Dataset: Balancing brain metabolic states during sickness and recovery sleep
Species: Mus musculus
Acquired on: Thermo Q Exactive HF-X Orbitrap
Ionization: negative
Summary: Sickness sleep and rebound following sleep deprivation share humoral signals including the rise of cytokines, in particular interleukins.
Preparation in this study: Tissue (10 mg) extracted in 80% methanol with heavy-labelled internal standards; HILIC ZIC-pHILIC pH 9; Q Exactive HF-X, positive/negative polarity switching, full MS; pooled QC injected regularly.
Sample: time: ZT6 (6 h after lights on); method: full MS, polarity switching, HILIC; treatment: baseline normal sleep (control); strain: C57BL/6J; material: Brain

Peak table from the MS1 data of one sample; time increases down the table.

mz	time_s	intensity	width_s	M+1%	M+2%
159.068	1345	2.6e5	10	-	-
186.078	1345	2.6e5	10	-	-
108.020	1345	2.5e5	10	-	-
138.067	1345	2.3e5	6	-	-
162.067	1345	2.3e5	6	-	-
121.040	1345	2.1e5	8	-	-
125.036	1345	2.0e5	6	-	-
152.046	1345	1.8e5	5	-	-
144.057	1345	1.7e5	6	-	-
146.072	1345	1.6e5	10	-	-
108.057	1345	1.6e5	6	-	-
173.083	1345	1.5e5	7	-	-
166.062	1345	1.5e5	9	-	-
134.072	1345	1.5e5	13	-	-
146.036	1345	1.5e5	5	-	-
151.051	1345	1.4e5	9	-	-
179.057	1345	1.4e5	5	-	-
82.041	1348	3.4e5	8	-	-
110.036	1348	2.7e5	8	-	-
76.988	1348	1.4e5	3	-	-
138.020	1352	3.8e6	9	-	-
87.045	1352	3.8e6	20	-	-
129.092	1352	2.7e6	10	-	-
84.009	1352	1.2e6	93	-	-
109.041	1352	1.1e6	7	-	-
93.001	1352	9.7e5	42	-	-
85.029	1352	8.2e5	5	-	-
107.036	1352	6.1e5	6	-	-
132.057	1352	5.5e5	5	-	-
152.035	1352	5.4e5	11	-	-
120.057	1352	3.6e5	6	-	-
148.052	1352	3.6e5	5	-	-
136.051	1352	3.5e5	6	-	-
121.052	1352	3.3e5	5	-	-
130.041	1352	3.1e5	11	-	-
105.046	1352	2.8e5	6	-	-
133.052	1352	2.7e5	3	-	-
111.056	1352	2.6e5	8	-	-
110.036	1352	2.3e5	8	-	-
122.036	1352	2.2e5	5	-	-
150.067	1352	2.1e5	7	-	-
118.041	1352	2.0e5	7	-	-
147.068	1352	1.9e5	3	-	-
134.036	1353	2.1e5	7	-	-
219.175	1357	3.0e6	100	-	-
174.957	1357	1.5e5	37	-	-
129.092	1359	2.6e6	6	-	-
85.029	1359	7.8e5	7	-	-
152.035	1359	5.7e5	23	-	-
107.036	1361	6.9e5	5	-	-
132.057	1361	5.3e5	5	-	-
175.062	1361	1.4e5	25	-	-
151.040	1362	7.7e5	49	-	-
76.970	1362	3.1e5	13	-	-
85.029	1364	8.7e5	5	-	-
121.052	1368	2.2e5	11	-	-
87.045	1369	3.8e6	16	-	-
283.264	1369	2.1e6	41	-	-
166.994	1369	1.1e6	21	-	-
143.108	1370	3.7e6	22	-	-
73.029	1370	2.4e6	57	-	-
237.124	1370	2.3e6	107	-	-
199.170	1370	1.1e6	223	-	-
115.040	1370	1.0e6	117	-	-
85.029	1370	8.6e5	31	-	-
112.985	1370	8.6e5	17	-	-
91.030	1373	5.8e5	8	-	-
145.052	1373	3.3e5	6	-	-
163.062	1373	3.2e5	14	-	-
130.041	1373	2.7e5	5	-	-
107.044	1373	2.6e5	14	15	-
133.052	1373	2.4e5	11	-	-
147.068	1373	1.9e5	8	-	-
131.036	1373	1.6e5	9	-	-
107.025	1373	1.4e5	10	-	-
101.024	1375	5.3e5	288	-	-
87.045	1378	3.7e6	14	-	-
171.139	1380	1.8e6	163	-	-
174.957	1384	1.4e5	14	-	-
138.020	1385	3.7e6	7	-	-
151.040	1385	7.3e5	21	-	-
106.041	1387	2.7e6	7	-	-
133.052	1387	1.5e5	13	-	-
93.001	1389	9.5e5	45	-	-
174.957	1391	1.4e5	14	-	-
107.036	1392	3.3e5	14	-	-
96.970	1393	1.2e6	19	-	-
138.020	1395	3.8e6	31	-	-
129.092	1397	2.8e6	11	-	-
87.045	1398	3.9e6	6	-	-
87.045	1400	3.7e6	5	-	-
106.041	1400	2.4e6	5	-	-
73.029	1400	2.4e6	68	-	-
283.264	1400	2.0e6	41	-	-
166.994	1400	1.0e6	13	-	-
107.036	1400	3.6e5	5	-	-
132.057	1400	3.3e5	5	-	-
91.030	1400	3.2e5	5	-	-
255.233	1401	3.0e6	31	-	-
87.045	1409	3.8e6	11	-	-
85.029	1409	8.5e5	23	-	-
114.936	1409	2.1e5	19	-	-
130.041	1411	2.9e5	10	-	-
93.035	1412	3.8e6	8	-	-
166.993	1413	1.0e6	23	-	-
83.025	1415	1.8e6	5	-	-
109.041	1415	1.6e6	5	-	-
107.036	1415	8.8e5	5	-	-
91.030	1415	8.1e5	5	-	-
92.025	1415	7.6e5	5	-	-
82.041	1415	6.5e5	5	-	-
132.057	1415	6.1e5	5	-	-
136.051	1415	5.5e5	5	-	-
145.052	1415	4.6e5	5	-	-
111.056	1415	4.6e5	5	-	-
163.062	1415	4.6e5	5	-	-
148.051	1415	4.2e5	5	-	-
133.052	1415	4.1e5	5	-	-
120.057	1415	4.1e5	5	-	-
110.036	1415	3.9e5	5	-	-
81.046	1415	3.9e5	5	-	-
124.051	1415	3.8e5	5	-	-
134.036	1415	3.7e5	5	-	-
97.041	1415	3.5e5	5	-	-
107.044	1415	3.4e5	5	-	-
121.052	1415	3.2e5	5	-	-
105.046	1415	3.2e5	5	-	-
122.036	1415	3.0e5	5	-	-
82.030	1415	2.9e5	5	-	-
147.067	1415	2.6e5	5	-	-
150.067	1415	2.5e5	5	-	-
95.025	1415	2.5e5	5	-	-
123.021	1415	2.4e5	18	-	-
138.067	1415	2.4e5	5	-	-
108.020	1415	2.3e5	6	-	-
107.025	1415	2.1e5	7	-	-
175.062	1415	2.0e5	11	-	-
131.036	1415	2.0e5	11	-	-
177.078	1415	1.9e5	9	-	-
99.020	1415	1.9e5	11	-	-
118.041	1415	1.8e5	5	-	-
186.078	1415	1.6e5	13	-	-
162.067	1415	1.4e5	9	-	-
108.057	1415	1.4e5	8	-	-
93.034	1417	4.0e6	8	-	-
93.034	1420	3.9e6	7	-	-
87.045	1421	3.8e6	7	-	-
85.029	1422	8.5e5	13	-	-
174.956	1422	1.4e5	29	-	-
138.019	1423	3.8e6	14	-	-
143.108	1423	3.4e6	10	-	-
255.233	1423	3.1e6	10	-	-
129.092	1423	2.7e6	26	-	-
151.040	1424	7.4e5	45	-	-
123.021	1431	3.6e5	14	-	-
89.024	1432	1.6e6	70	-	-
87.045	1434	3.8e6	11	-	-
93.034	1436	4.0e6	14	-	-
129.092	1436	2.7e6	15	-	-
106.041	1437	4.0e6	6	5	1
143.108	1437	3.4e6	8	-	-
84.009	1437	1.2e6	17	-	-
166.994	1437	9.7e5	29	4	-
109.041	1437	8.6e5	8	-	-
93.001	1437	8.5e5	34	-	-
107.036	1437	5.8e5	6	-	-
132.057	1437	4.1e5	6	-	-
120.057	1437	3.5e5	5	-	-
136.051	1437	2.3e5	7	-	-
145.052	1437	2.0e5	6	-	-
105.046	1437	2.0e5	6	-	-
130.041	1437	1.9e5	6	-	-
133.052	1437	1.8e5	6	-	-
148.052	1437	1.8e5	11	-	-
110.036	1437	1.7e5	8	-	-
118.041	1437	1.6e5	6	-	-
150.067	1437	1.6e5	7	-	-
134.036	1437	1.6e5	10	-	-
186.079	1437	1.4e5	5	-	-
131.036	1437	1.3e5	8	-	-
114.936	1438	1.9e5	19	-	-
96.970	1439	1.1e6	91	-	-
123.022	1439	4.3e5	8	-	-
85.029	1440	8.4e5	37	-	-
157.087	1443	3.4e5	519	-	-
112.986	1444	8.5e5	5	-	-
93.001	1444	8.5e5	54	-	-
93.034	1445	4.1e6	23	-	-
138.020	1445	3.8e6	6	-	-
143.108	1445	3.5e6	6	-	-
129.092	1445	2.7e6	6	-	-
123.022	1446	4.3e5	7	-	-
143.108	1448	3.4e6	7	-	-
129.092	1448	2.6e6	11	-	-
219.175	1448	2.4e6	7	-	-
123.021	1450	4.0e5	5	-	-
89.024	1451	1.5e6	14	-	-
84.009	1451	1.2e6	9	-	-
152.035	1451	4.8e5	8	-	-
91.030	1453	2.7e5	18	-	-
87.045	1454	3.7e6	7	-	-
138.020	1455	3.8e6	16	-	-
115.040	1455	1.0e6	89	-	-
166.993	1455	8.6e5	10	-	-
87.045	1456	3.7e6	9	-	-
143.108	1456	3.5e6	9	-	-
73.029	1456	2.3e6	17	-	-
112.985	1456	8.5e5	42	-	-
219.175	1458	2.6e6	9	-	-
129.092	1461	2.8e6	14	-	-
283.264	1461	2.0e6	96	-	-
123.021	1463	4.5e5	13	-	-
174.956	1466	1.5e5	9	-	-
152.035	1467	5.1e5	25	-	-
87.045	1469	3.8e6	9	-	-
255.233	1469	3.0e6	18	-	-
130.041	1469	1.8e5	6	-	-
93.034	1470	3.9e6	9	-	-
138.020	1470	3.8e6	38	-	-
84.009	1470	1.2e6	18	-	-
166.994	1470	9.0e5	8	4	-
123.022	1470	4.5e5	10	-	-
106.041	1474	3.0e6	5	-	-
91.030	1474	4.0e5	6	-	-
107.036	1474	3.9e5	5	-	-
132.057	1474	2.9e5	5	-	-
136.051	1474	2.3e5	6	-	-
130.041	1474	2.0e5	5	-	-
148.052	1474	1.7e5	5	-	-
150.067	1474	1.4e5	6	-	-
87.045	1475	3.7e6	8	-	-
73.029	1475	2.4e6	55	-	-
83.025	1475	6.8e5	22	-	-
121.052	1475	1.5e5	10	-	-
105.046	1475	1.5e5	6	-	-
133.052	1475	1.5e5	6	-	-
93.034	1478	3.9e6	5	-	-
84.009	1478	1.1e6	9	-	-
143.108	1479	3.5e6	18	-	-
85.029	1479	8.4e5	30	-	-
166.994	1482	9.6e5	11	-	-
143.108	1487	3.5e6	19	-	-
84.009	1487	1.1e6	9	-	-
83.025	1489	5.9e5	13	-	-
96.969	1492	1.0e6	5	-	-
93.034	1494	3.9e6	5	-	-
255.233	1494	3.0e6	37	-	-
152.035	1494	5.1e5	11	-	-
123.021	1495	4.5e5	9	-	-
133.052	1495	1.8e5	6	-	-
174.957	1495	1.4e5	33	-	-
107.036	1497	5.8e5	11	-	-
132.057	1497	4.0e5	6	-	-
121.052	1497	2.4e5	11	-	-
118.041	1497	1.4e5	8	-	-
93.034	1498	3.8e6	10	-	-
96.970	1498	1.0e6	5	-	-
110.036	1502	1.9e5	21	-	-
93.034	1503	3.9e6	11	-	-
166.994	1503	1.0e6	16	-	-
93.034	1506	3.8e6	5	-	-
87.045	1506	3.8e6	18	-	-
129.092	1506	2.8e6	46	-	-
138.020	1507	3.8e6	17	-	-
123.021	1507	5.0e5	6	-	-
143.108	1508	3.4e6	17	-	-
96.970	1508	1.0e6	11	-	-
107.036	1510	1.1e6	5	-	-
132.057	1510	5.2e5	5	-	-
121.052	1510	4.6e5	5	-	-
163.062	1510	4.3e5	5	-	-
145.052	1510	3.5e5	6	-	-
136.051	1510	3.2e5	5	-	-
148.051	1510	2.5e5	5	-	-
82.041	1510	2.5e5	13	-	-
133.052	1510	2.3e5	5	-	-
122.036	1510	2.2e5	5	-	-
150.067	1510	1.9e5	6	-	-
134.036	1510	1.9e5	5	-	-
177.078	1510	1.8e5	7	-	-
175.062	1510	1.6e5	8	-	-
108.020	1510	1.5e5	7	-	-
138.067	1510	1.4e5	5	-	-
147.067	1510	1.4e5	13	-	-
135.067	1510	1.3e5	9	-	-
131.036	1510	1.3e5	7	-	-
96.970	1513	1.1e6	37	-	-
151.040	1513	7.6e5	78	-	-
152.035	1513	5.7e5	21	-	-
123.022	1513	4.6e5	11	-	-
87.045	1516	3.7e6	14	-	-
143.108	1518	3.2e6	9	-	-
106.041	1521	3.8e6	9	6	-
73.029	1521	2.3e6	8	-	-
128.035	1521	5.4e5	10	-	-
107.036	1521	5.4e5	9	-	-
91.030	1521	5.1e5	16	-	-
120.057	1521	3.1e5	8	-	-
145.052	1521	2.6e5	7	-	-
163.062	1521	2.5e5	17	-	-
105.046	1521	2.1e5	15	-	-
133.052	1521	1.9e5	9	-	-
93.035	1524	3.9e6	16	-	-
138.020	1524	3.7e6	8	-	-
255.233	1524	2.9e6	8	-	-
129.092	1524	2.6e6	8	-	-
219.175	1525	2.7e6	82	-	-
95.980	1525	4.6e5	93	-	-
121.029	1526	3.9e6	11	-	-
85.029	1529	8.7e5	41	-	-
123.022	1531	4.2e5	5	-	-
93.001	1533	6.7e5	7	-	-
138.020	1534	3.8e6	10	-	-
84.009	1534	1.2e6	37	-	-
174.957	1534	1.4e5	13	-	-
87.045	1535	3.7e6	21	-	-
129.092	1535	2.6e6	11	-	-
106.041	1540	3.2e6	8	-	-
107.036	1540	3.9e5	6	-	-
132.057	1540	3.0e5	8	-	-
133.052	1540	1.5e5	8	-	-
93.035	1541	3.9e6	17	-	-
138.020	1541	3.7e6	9	-	-
143.108	1541	3.3e6	9	-	-
255.233	1541	3.0e6	19	-	-
174.956	1541	1.4e5	7	-	-
84.009	1542	1.0e6	15	-	-
115.040	1542	9.8e5	17	-	-
85.029	1542	7.8e5	11	-	-
93.035	1543	3.8e6	6	-	-
123.021	1546	4.6e5	5	-	-
166.993	1550	9.4e5	6	-	-
107.036	1552	4.6e5	5	-	-
132.056	1552	3.5e5	6	-	-
120.057	1552	2.5e5	6	-	-
163.063	1552	2.3e5	9	-	-
133.052	1552	2.1e5	5	-	-
145.052	1552	2.0e5	7	-	-
107.044	1552	2.0e5	5	-	-
130.041	1552	1.7e5	6	-	-
118.041	1552	1.7e5	6	-	-
